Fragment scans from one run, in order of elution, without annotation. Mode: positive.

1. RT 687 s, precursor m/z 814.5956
**LARGE [> 20 %]** 184.0736
**MEDIUM [5–20 %]** 86.0971

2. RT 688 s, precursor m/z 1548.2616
**LARGE [> 20 %]** 184.0737
**SMALL [≤ 5 %]** 185.0772

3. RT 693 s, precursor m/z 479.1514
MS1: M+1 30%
**LARGE [> 20 %]** 97.0112
**MEDIUM [5–20 %]** 479.1519

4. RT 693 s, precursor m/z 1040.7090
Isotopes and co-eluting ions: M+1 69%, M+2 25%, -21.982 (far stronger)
**LARGE [> 20 %]** 857.6429	146.9819	86.0971
**MEDIUM [5–20 %]** 981.6355	835.6620

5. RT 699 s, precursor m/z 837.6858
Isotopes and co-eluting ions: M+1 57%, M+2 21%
**LARGE [> 20 %]** 184.0736
**MEDIUM [5–20 %]** 86.0970

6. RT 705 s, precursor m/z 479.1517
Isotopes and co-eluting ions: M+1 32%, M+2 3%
**LARGE [> 20 %]** 97.0112
**MEDIUM [5–20 %]** 479.1527

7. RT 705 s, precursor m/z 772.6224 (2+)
**LARGE [> 20 %]** 184.0736
**MEDIUM [5–20 %]** 86.0971

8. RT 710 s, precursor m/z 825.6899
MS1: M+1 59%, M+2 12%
**LARGE [> 20 %]** 184.0737
**MEDIUM [5–20 %]** 86.0972	825.6882

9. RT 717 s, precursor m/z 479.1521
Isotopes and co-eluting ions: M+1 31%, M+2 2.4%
**LARGE [> 20 %]** 97.0113
**MEDIUM [5–20 %]** 479.1524

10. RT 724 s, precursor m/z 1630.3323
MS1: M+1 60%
**LARGE [> 20 %]** 184.0737
**MEDIUM [5–20 %]** 185.0772
**SMALL [≤ 5 %]** 125.0002

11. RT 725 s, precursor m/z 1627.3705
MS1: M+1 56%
**LARGE [> 20 %]** 184.0738
**MEDIUM [5–20 %]** 185.0773

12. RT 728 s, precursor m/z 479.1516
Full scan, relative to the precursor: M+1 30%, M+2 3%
**LARGE [> 20 %]** 97.0113
**MEDIUM [5–20 %]** 479.1526

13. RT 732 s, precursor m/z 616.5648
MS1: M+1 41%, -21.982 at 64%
**LARGE [> 20 %]** 616.5644
**SMALL [≤ 5 %]** 264.2694	215.0250	60.9378	60.9410	214.9784	578.5334	244.2468	81.0701

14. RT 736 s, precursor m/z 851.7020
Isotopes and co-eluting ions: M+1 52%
**LARGE [> 20 %]** 184.0737
**MEDIUM [5–20 %]** 86.0971

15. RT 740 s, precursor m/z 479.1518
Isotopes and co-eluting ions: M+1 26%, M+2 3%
**LARGE [> 20 %]** 97.0112
**MEDIUM [5–20 %]** 479.1519

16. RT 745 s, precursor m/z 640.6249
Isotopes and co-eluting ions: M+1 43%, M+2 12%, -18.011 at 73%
**LARGE [> 20 %]** 622.6141	640.6217	60.0452	284.2958	266.2841	282.2802
**MEDIUM [5–20 %]** 300.2902	264.2690	215.1837	215.1611	604.6049	95.0861	81.0706	109.1018	71.0863	340.3577	57.0706	356.3523	97.1018	67.0548	318.3020	265.2537

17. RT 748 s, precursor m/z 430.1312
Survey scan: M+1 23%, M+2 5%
**LARGE [> 20 %]** 97.0112
**MEDIUM [5–20 %]** 430.1319

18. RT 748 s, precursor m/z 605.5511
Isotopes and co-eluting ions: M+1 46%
**LARGE [> 20 %]** 605.5421	95.0861	57.0707	81.0705	83.0861	71.0862	69.0706	97.1018	109.1015	85.1018	67.0550	55.0550	123.1171	111.1175	135.1172	121.1016
**MEDIUM [5–20 %]** 93.0705	265.2503	215.0620	107.0850	137.1315	149.1317

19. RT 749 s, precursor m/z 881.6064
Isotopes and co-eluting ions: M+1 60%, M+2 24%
**LARGE [> 20 %]** 184.0734	97.1019	81.0705	107.0865	506.4295	123.1167	250.8097	374.8867	83.9015	555.3698	87.9834	149.9442	435.1241

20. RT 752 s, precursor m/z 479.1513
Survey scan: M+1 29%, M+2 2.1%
**LARGE [> 20 %]** 97.0112
**MEDIUM [5–20 %]** 479.1523

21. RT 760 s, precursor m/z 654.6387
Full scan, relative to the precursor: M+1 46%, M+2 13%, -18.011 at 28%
**LARGE [> 20 %]** 654.6381
**MEDIUM [5–20 %]** 636.6295
**SMALL [≤ 5 %]** 606.6189	60.0451	266.2837	284.2953	95.0862	618.6228	81.0704	296.2962	83.0861	314.3074	301.6806	264.2689	67.0550	57.0707	278.2847	370.3687	282.2832	97.1016	69.0707

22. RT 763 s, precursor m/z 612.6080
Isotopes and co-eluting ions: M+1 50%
**LARGE [> 20 %]** 264.2688
**MEDIUM [5–20 %]** 612.6085

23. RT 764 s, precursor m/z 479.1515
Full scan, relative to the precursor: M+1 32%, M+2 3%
**LARGE [> 20 %]** 97.0112
**MEDIUM [5–20 %]** 479.1521

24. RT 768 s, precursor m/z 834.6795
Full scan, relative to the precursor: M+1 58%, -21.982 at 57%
**LARGE [> 20 %]** 834.6815	184.0737
**SMALL [≤ 5 %]** 185.0769	86.0970	672.6368	60.9368	95.0860	654.6208

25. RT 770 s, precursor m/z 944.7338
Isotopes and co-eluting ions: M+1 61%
**LARGE [> 20 %]** 74.0607

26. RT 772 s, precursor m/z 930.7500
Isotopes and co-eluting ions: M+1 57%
**LARGE [> 20 %]** 309.2793	703.1474	121.1019	95.0861	109.1020	81.0702	123.1169	283.2650	248.2278	393.3378	198.0918	73.0773

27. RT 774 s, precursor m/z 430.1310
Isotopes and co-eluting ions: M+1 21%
**LARGE [> 20 %]** 97.0112
**MEDIUM [5–20 %]** 430.1317

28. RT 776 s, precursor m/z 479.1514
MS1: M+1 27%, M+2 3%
**LARGE [> 20 %]** 97.0112
**MEDIUM [5–20 %]** 479.1519

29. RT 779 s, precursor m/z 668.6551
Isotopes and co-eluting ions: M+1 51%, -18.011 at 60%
**LARGE [> 20 %]** 650.6456	668.6540	60.0452	282.2801	284.2945	266.2852	300.2890	264.2689
**MEDIUM [5–20 %]** 387.3460	105.0706	632.6347	95.0860	386.3424	81.0705	83.0863	368.3896	385.3306	265.2536	318.3007	97.1019	301.6804	71.0863

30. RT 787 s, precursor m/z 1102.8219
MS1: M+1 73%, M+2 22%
**LARGE [> 20 %]** 184.0735
**MEDIUM [5–20 %]** 86.0970
**SMALL [≤ 5 %]** 125.0000

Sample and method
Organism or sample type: Danio rerio
Acquired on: Thermo Q Exactive HF-X Orbitrap
Method: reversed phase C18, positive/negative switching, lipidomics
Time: 4 weeks
Material: muscle
Genotype: wild type
This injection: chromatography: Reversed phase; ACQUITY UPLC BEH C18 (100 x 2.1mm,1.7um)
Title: Lipidomics of Tango2 Deficient and Wildtype Zebrafish Muscle Tissue
